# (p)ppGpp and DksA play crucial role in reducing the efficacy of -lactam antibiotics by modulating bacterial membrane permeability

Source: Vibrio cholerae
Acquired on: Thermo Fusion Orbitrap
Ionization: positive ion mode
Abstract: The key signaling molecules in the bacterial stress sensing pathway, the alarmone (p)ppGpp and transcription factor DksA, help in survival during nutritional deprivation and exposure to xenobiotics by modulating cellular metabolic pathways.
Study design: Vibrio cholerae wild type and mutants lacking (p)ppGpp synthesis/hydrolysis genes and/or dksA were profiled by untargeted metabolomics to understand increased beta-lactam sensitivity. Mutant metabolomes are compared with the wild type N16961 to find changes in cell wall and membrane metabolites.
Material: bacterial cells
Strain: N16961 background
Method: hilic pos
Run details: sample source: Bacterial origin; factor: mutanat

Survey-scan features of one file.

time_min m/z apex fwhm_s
8.30 176.093 6.6e3 122
8.30 200.184 5.6e3 195
8.30 226.159 5.4e3 32
8.33 308.767 1.9e4 417
8.33 270.810 1.4e4 124
8.33 332.811 9.2e3 144
8.33 195.123 6.9e3 18
8.33 570.680 5.4e3 23
8.36 228.818 1.3e4 417
8.36 306.787 7.4e3 48
8.36 452.608 5.4e3 14
8.36 402.702 5.2e3 50
8.39 226.821 2.0e4 454
8.39 73.084 9.8e3 115
8.42 584.933 5.5e3 25
8.45 260.197 1.6e4 9
8.45 195.122 7.2e3 11
8.45 133.097 5.4e3 14
8.48 85.076 5.8e3 83
8.51 280.983 1.5e4 12
8.51 129.102 1.0e4 27
8.51 338.942 6.6e3 11
8.51 265.009 6.1e3 9
8.54 130.086 6.5e4 12
8.54 102.091 5.2e4 16
8.54 84.081 3.4e4 18
8.54 128.071 1.6e4 16
8.54 99.092 1.6e4 14
8.54 296.957 1.1e4 12
8.54 207.051 1.0e4 11
8.54 222.112 8.9e3 184
8.54 354.916 8.9e3 12
8.54 115.087 8.8e3 80
8.54 145.134 7.6e3 32
8.54 356.913 7.5e3 9
8.54 416.915 7.4e3 23
8.54 223.025 6.0e3 11
8.57 212.852 3.9e4 287
8.57 570.917 1.4e4 21
8.57 588.927 1.2e4 18
8.57 276.253 8.3e3 32
8.57 298.955 6.9e3 9
8.57 115.050 6.1e3 113
8.57 200.128 5.7e3 55
8.57 115.088 5.6e3 145
8.60 191.139 1.4e4 14
8.60 214.850 9.1e3 200
8.60 86.097 7.0e3 236
8.60 176.894 5.6e3 122
8.63 127.098 5.0e4 14
8.63 174.896 3.2e4 240
8.63 112.087 2.0e4 14
8.63 70.065 1.8e4 16
8.63 213.075 1.8e4 11
8.63 129.114 1.1e4 12
8.63 146.092 9.7e3 12
8.63 90.111 7.1e3 119
8.63 218.866 6.5e3 57
8.63 235.057 6.2e3 12
8.63 128.082 5.4e3 11
8.66 251.031 6.6e3 12
8.66 510.677 5.3e3 28
8.69 145.108 7.6e3 12
8.72 195.123 8.6e3 20
8.75 310.764 1.7e4 380
8.75 306.740 5.5e3 64
8.75 252.863 5.2e3 71
8.78 364.733 9.8e3 215
8.78 309.227 7.7e3 259
8.78 114.066 5.5e3 126
8.80 196.952 8.3e3 37
8.83 344.743 1.1e4 80
8.83 554.706 5.2e3 44
8.86 194.118 4.4e4 637
8.86 378.675 6.7e3 303
8.86 572.677 5.5e3 46
8.89 346.740 9.6e3 71
8.89 140.115 6.1e3 50
8.89 188.128 5.3e3 161
8.92 125.107 7.2e3 179
8.92 179.064 5.2e3 51
8.95 251.981 7.5e3 172
8.98 199.001 3.0e4 39
8.98 310.902 1.2e4 14
8.98 368.861 6.1e3 44
8.98 79.990 5.7e3 92
9.01 198.004 8.7e3 11
9.04 156.976 6.7e3 32
9.04 235.190 6.2e3 103
9.07 196.952 8.3e3 7
9.07 302.746 6.9e3 213
9.10 315.253 6.4e3 256
9.16 276.253 9.9e3 46
9.16 306.264 6.3e3 83
9.16 351.330 5.4e3 55
9.19 297.228 1.3e4 14
9.19 410.720 8.0e3 225
9.19 248.186 5.3e3 46
9.22 283.213 9.0e3 12
9.22 215.164 5.6e3 80
9.25 195.123 8.8e3 27
9.28 196.952 6.8e3 18
9.31 173.985 4.6e4 39
9.31 172.956 2.0e4 19
9.31 215.011 1.9e4 25
9.31 153.979 1.3e4 16
9.31 195.005 1.0e4 44
9.31 384.834 8.8e3 34
9.31 362.787 7.6e3 18
9.31 538.163 5.8e3 18
9.31 174.953 5.7e3 34
9.31 213.185 5.2e3 19
9.31 314.698 5.2e3 18
9.34 382.699 1.3e4 330
9.34 394.347 6.0e3 135
9.40 139.112 5.1e4 183
9.40 154.977 7.1e3 27
9.40 360.790 7.0e3 44
9.40 286.857 6.7e3 43
9.43 200.997 1.3e4 25
9.51 384.696 1.5e4 336
9.54 360.717 8.3e3 27
9.57 289.237 8.9e3 380
9.60 94.930 5.8e4 126
9.60 268.104 7.7e3 135
9.60 390.770 5.4e3 12
9.63 195.123 8.2e3 18
9.63 372.319 6.0e3 231
9.66 290.800 1.7e4 390
9.66 132.102 1.3e4 362
9.69 306.740 5.8e3 101
9.72 94.930 5.9e4 16
9.72 176.093 7.1e3 27
9.72 572.677 6.3e3 32
9.72 376.788 5.6e3 74
9.78 250.808 2.0e4 642
9.78 276.253 9.0e3 43
9.78 172.153 7.7e3 51
9.78 418.676 5.3e3 35
9.81 139.050 1.1e4 215
9.81 558.585 5.8e3 96
9.81 312.762 5.2e3 144
9.84 372.746 9.2e3 234
9.90 257.248 9.2e3 87
9.90 263.249 8.7e3 87
9.90 195.123 7.8e3 18
9.93 310.820 6.2e3 35
9.93 570.680 6.1e3 167
9.93 482.655 5.2e3 82
9.96 94.930 6.3e4 11
9.96 168.123 5.3e3 23
9.99 213.847 5.8e3 43
9.99 457.272 5.5e3 133
9.99 474.603 5.2e3 34
10.02 378.681 6.4e3 199
10.08 402.668 8.0e3 334
10.08 444.652 5.5e3 20
10.16 96.928 1.2e4 774
10.16 104.079 5.6e3 181
10.16 127.087 5.4e3 101
10.19 203.085 1.2e4 366
10.19 155.107 5.7e3 11
10.22 186.160 1.3e4 103
10.22 546.653 6.7e3 256
10.22 610.633 5.9e3 83
10.22 209.154 5.6e3 115
10.22 322.761 5.6e3 152
10.25 510.677 5.5e3 110
10.25 472.576 5.4e3 51
10.28 195.123 9.9e3 21
10.28 308.772 8.3e3 385
10.28 460.626 6.1e3 264
10.31 394.347 5.4e3 35
10.37 263.249 1.1e4 147
10.37 334.790 7.2e3 220
10.37 456.632 5.4e3 30
10.40 386.694 8.8e3 172
10.40 374.686 8.2e3 284
10.40 434.747 6.3e3 145
10.43 288.782 7.5e3 270
10.43 366.731 7.5e3 405
10.46 290.269 8.7e3 82
10.46 484.653 7.4e3 163
10.46 421.322 5.8e3 71
10.52 195.123 9.8e3 19
10.52 274.246 6.9e3 307
10.55 175.133 1.3e4 250
10.55 362.714 7.9e3 268
10.61 450.616 6.0e3 21
10.64 149.023 4.2e4 216
10.67 252.805 9.8e3 256
10.67 99.117 9.2e3 112
10.67 584.609 6.3e3 175
10.70 286.784 1.2e4 353
10.70 474.603 5.2e3 55
10.75 276.832 8.2e3 165
10.75 266.839 6.2e3 41
10.75 210.847 5.8e3 25
10.75 167.107 5.6e3 55
10.75 520.629 5.4e3 85
10.81 408.723 8.2e3 225
10.81 398.644 6.8e3 55
10.84 562.627 6.0e3 122
10.84 215.125 5.8e3 28
10.90 103.075 7.0e4 708
10.90 178.873 4.5e4 777
10.90 484.254 5.3e3 35
10.90 472.577 5.2e3 48
10.93 235.190 5.6e3 96
10.93 611.185 5.5e3 112
10.96 195.123 9.1e3 16
10.96 380.707 7.3e3 140
10.96 406.744 5.8e3 30
10.99 306.243 7.0e3 55
10.99 380.673 6.6e3 58
11.02 376.683 9.0e3 291
11.02 118.094 8.0e3 353
11.02 138.920 5.8e3 59
11.02 324.712 5.2e3 186
11.05 324.740 1.8e4 545
11.05 168.123 5.5e3 75
11.08 87.044 5.3e3 37
11.11 300.812 5.5e3 16
11.17 544.656 6.4e3 163
11.20 287.780 5.6e3 30
11.23 572.677 6.8e3 268
11.23 102.055 6.4e3 114
11.23 252.919 6.2e3 112
11.23 452.718 5.2e3 20
11.26 406.744 5.5e3 64
11.29 348.785 5.4e3 103
11.32 436.647 5.7e3 314
11.32 243.232 5.3e3 20
11.35 195.123 8.5e3 20
11.35 108.081 6.0e3 64
11.35 150.027 5.3e3 213
11.38 458.629 8.5e3 92
11.38 374.744 6.1e3 259
11.38 442.655 5.4e3 41
11.44 276.253 9.5e3 100
11.47 520.629 5.5e3 43
11.50 408.741 5.7e3 220
11.53 314.788 1.1e4 321
11.53 102.055 8.2e3 51
11.53 469.277 6.6e3 32
11.56 170.129 6.5e3 37
11.56 137.107 5.6e3 96
11.59 331.045 6.2e3 48
11.62 195.123 9.2e3 20
11.64 246.790 6.8e3 281
11.64 388.720 6.1e3 360
11.67 118.086 1.8e4 752
11.73 323.299 7.4e3 396
11.73 392.652 6.3e3 174
11.76 584.609 5.3e3 57
11.79 175.133 1.1e4 16
11.79 255.243 6.8e3 264
11.82 299.258 6.6e3 87
11.82 544.512 5.9e3 51
11.88 310.820 6.1e3 112
11.94 315.212 5.4e3 220
11.97 558.585 5.4e3 66
12.00 452.322 8.6e3 344
12.03 596.703 6.3e3 87
12.09 306.774 1.4e4 515
12.09 376.260 7.2e3 124
12.09 268.104 6.5e3 226
12.15 248.186 5.3e3 30
12.15 450.616 5.2e3 20
12.18 368.862 5.2e3 27
12.21 137.046 1.7e4 7
12.21 195.123 1.2e4 34
12.24 110.060 5.3e3 146
12.27 408.741 5.5e3 149
12.29 266.839 5.9e3 197
12.29 213.847 5.5e3 188
12.29 143.082 5.3e3 43
12.32 94.930 6.7e4 430
12.35 376.788 5.5e3 76
12.35 610.633 5.4e3 44
12.38 570.680 6.4e3 163
12.38 558.586 5.4e3 11
12.38 213.207 5.4e3 51
12.38 227.175 5.2e3 35
12.41 136.105 1.2e4 575
12.44 195.123 1.1e4 23
12.44 472.577 6.0e3 48
12.44 188.128 5.5e3 180
12.47 420.673 7.1e3 119
12.47 238.165 6.1e3 16
12.47 299.258 5.4e3 23
12.50 434.747 6.1e3 112
12.53 263.249 9.4e3 82
12.53 611.185 6.3e3 105
12.56 406.744 5.6e3 21
12.59 447.117 1.1e4 21
12.59 350.757 6.4e3 28
12.59 167.107 5.7e3 96
12.62 315.253 6.3e3 188
12.62 115.088 5.2e3 169
12.65 332.162 5.6e3 43
12.65 584.609 5.4e3 53
12.68 184.144 1.0e4 256
12.68 309.247 7.2e3 453
12.71 195.123 1.1e4 18
12.71 287.780 5.6e3 55
12.71 185.117 5.3e3 20
12.77 388.342 6.7e3 449
12.80 145.134 8.4e3 74
12.83 83.086 7.1e3 248
12.83 390.660 6.2e3 147
12.92 195.123 1.3e4 25
12.92 350.764 1.0e4 231
12.92 328.736 6.3e3 273
12.92 406.744 6.1e3 85
12.94 200.184 5.7e3 48
13.00 289.141 6.7e3 142
13.00 127.087 5.4e3 23
13.00 429.089 5.3e3 23
13.03 684.566 6.2e3 55
13.09 348.759 5.6e3 128
13.15 129.102 6.5e3 417
13.15 450.721 5.5e3 119
13.18 86.097 5.9e3 39
13.18 508.679 5.8e3 32
13.21 232.842 1.2e4 486
13.21 684.203 7.0e3 98
13.21 276.253 6.9e3 22
13.21 286.777 6.6e3 222
13.21 538.163 5.4e3 75
13.24 421.322 6.6e3 64
13.24 376.788 6.2e3 170
13.27 175.133 1.3e4 117
13.27 345.087 6.0e3 37
13.27 235.190 5.9e3 144
13.39 270.885 8.4e3 142
13.42 277.265 2.3e4 754
13.42 98.071 8.2e3 273
13.45 122.089 7.4e3 80
13.48 310.820 5.4e3 282
13.48 170.118 5.2e3 71
13.51 269.211 9.7e3 48
13.51 290.277 7.8e3 321
13.51 469.277 7.7e3 71
13.51 213.185 6.2e3 236
13.51 460.626 5.5e3 64
13.57 199.001 2.7e4 9
13.57 191.128 5.4e3 21
13.57 296.928 5.4e3 11
13.63 544.656 5.9e3 62
13.66 165.051 3.2e4 697
13.69 199.192 5.9e3 337
13.75 101.096 7.3e3 277
13.75 426.694 7.1e3 438
13.78 195.123 1.0e4 18
13.78 86.097 5.3e3 32
13.81 444.405 6.5e3 210
13.81 173.117 5.6e3 172
13.84 86.060 6.5e3 82
13.86 196.952 1.5e4 488
13.98 199.039 1.7e4 399
14.01 236.831 5.7e3 105
14.01 126.055 5.3e3 190
14.04 562.627 6.2e3 144
14.10 263.249 9.4e3 30
14.10 125.071 9.0e3 410
14.10 195.123 8.6e3 7
14.10 392.658 6.7e3 103
14.10 416.215 6.3e3 117
14.13 181.028 5.7e4 598
14.13 71.086 1.5e4 752
14.13 508.679 6.2e3 21
14.13 274.246 5.5e3 238
14.16 146.165 1.7e4 616
14.16 351.330 6.0e3 99
14.19 185.117 5.6e3 43
14.25 276.253 8.9e3 58
14.25 174.113 6.0e3 105
14.28 112.076 7.5e3 48
14.28 218.943 6.0e3 183
14.28 558.585 5.5e3 32
14.28 246.790 5.2e3 12
14.31 175.133 1.3e4 53
14.31 376.260 5.6e3 92
14.34 263.249 1.1e4 27
14.34 368.862 5.2e3 128
14.40 537.166 7.0e3 39
14.43 104.079 6.4e3 219
14.46 195.123 1.1e4 25
14.46 460.626 6.6e3 23
14.54 473.265 6.3e3 11
14.54 127.087 5.9e3 16
14.60 195.123 1.0e4 23
14.60 253.180 5.6e3 94
14.63 276.253 6.9e3 16
14.63 352.762 6.5e3 124
14.66 332.162 7.7e3 16
14.66 282.840 5.7e3 60
14.66 380.707 5.4e3 25
14.69 132.066 1.0e4 348
